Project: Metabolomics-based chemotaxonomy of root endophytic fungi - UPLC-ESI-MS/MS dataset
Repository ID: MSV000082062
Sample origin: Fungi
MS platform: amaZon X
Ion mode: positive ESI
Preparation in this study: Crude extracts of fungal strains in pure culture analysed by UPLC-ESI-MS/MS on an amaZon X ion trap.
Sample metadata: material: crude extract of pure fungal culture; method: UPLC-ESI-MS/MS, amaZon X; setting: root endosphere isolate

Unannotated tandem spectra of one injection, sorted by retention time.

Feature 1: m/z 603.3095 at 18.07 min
large (25-100%): 528.4673 / 341.3636 / 583.5788 / 585.2021 / 570.9973 / 557.1497 / 349.2041 / 558.4667 / 545.6421 / 580.6490 / 562.3674 / 521.9000 / 545.3276 / 597.7435

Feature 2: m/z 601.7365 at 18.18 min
large (25-100%): 581.9577 / 583.5739 / 554.4587 / 339.3343 / 570.6196 / 301.2477 / 578.5497 / 454.6681 / 527.4987 / 559.5754 / 586.5317 / 581.5125 / 511.7785 / 594.6800

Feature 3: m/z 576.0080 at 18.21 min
large (25-100%): 251.1703 / 340.2032 / 326.1385 / 461.1927 / 552.3911 / 239.2587 / 529.7683 / 530.6896 / 439.3208 / 556.7866 / 453.2798 / 558.3165 / 557.5132 / 477.7910

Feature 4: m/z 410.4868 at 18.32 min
large (25-100%): 283.1501 / 190.0615 / 162.0773 | small (0-25%): 289.0776 / 284.1301 / 134.0889 / 191.0913 / 288.3342

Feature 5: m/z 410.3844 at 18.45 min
large (25-100%): 283.1489 / 190.0405 / 162.1087 | small (0-25%): 289.0889 / 284.1375 / 134.1362 / 191.0338

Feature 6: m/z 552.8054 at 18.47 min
large (25-100%): 361.8849 | small (0-25%): 490.8711 / 491.4173 / 492.2174 / 359.8740 / 492.4557 / 492.7018 / 490.4501 / 362.8452 / 523.2698 / 523.7627 / 523.4898 / 494.3665 / 491.9054

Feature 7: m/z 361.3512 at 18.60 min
large (25-100%): 261.9349 | small (0-25%): 262.9897 / 171.9598 / 289.9010 / 199.9897

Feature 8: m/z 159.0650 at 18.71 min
large (25-100%): 149.9583 / 114.9661 / 141.9264 / 149.0000 | small (0-25%): 113.1077 / 139.9982 / 147.9279 / 106.9814

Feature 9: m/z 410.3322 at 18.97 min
large (25-100%): 283.1807 / 190.0421 / 162.0970 | small (0-25%): 289.1030 / 284.1502 / 134.1020 / 288.7958 / 191.1071 / 288.1464

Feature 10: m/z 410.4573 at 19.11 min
large (25-100%): 283.1738 / 190.0708 / 162.0524 / 289.1343 | small (0-25%): 284.1215 / 191.0681 / 134.1105 / 163.1487

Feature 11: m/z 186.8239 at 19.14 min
large (25-100%): 163.8438 / 115.0038 / 135.9120 / 159.0055 / 141.0323 / 143.8752 / 181.8599 | small (0-25%): 129.0211 / 146.0059 / 161.8821 / 167.0995 / 153.8073 / 128.0219 / 142.9668

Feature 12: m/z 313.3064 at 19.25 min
large (25-100%): 109.1028 / 299.1469 / 257.0768 / 283.8227 / 284.3348 / 188.1469 / 275.8140 / 176.0843 / 268.8345 / 286.0219 / 172.2117 / 237.1980 / 239.0762 / 309.7405

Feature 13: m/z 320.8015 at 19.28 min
large (25-100%): 297.7623 / 275.8363 | small (0-25%): 301.0800 / 298.6722 / 295.7699 / 274.8355 / 302.1177 / 293.8375 / 273.7817 / 289.0721 / 317.8028 / 262.0287
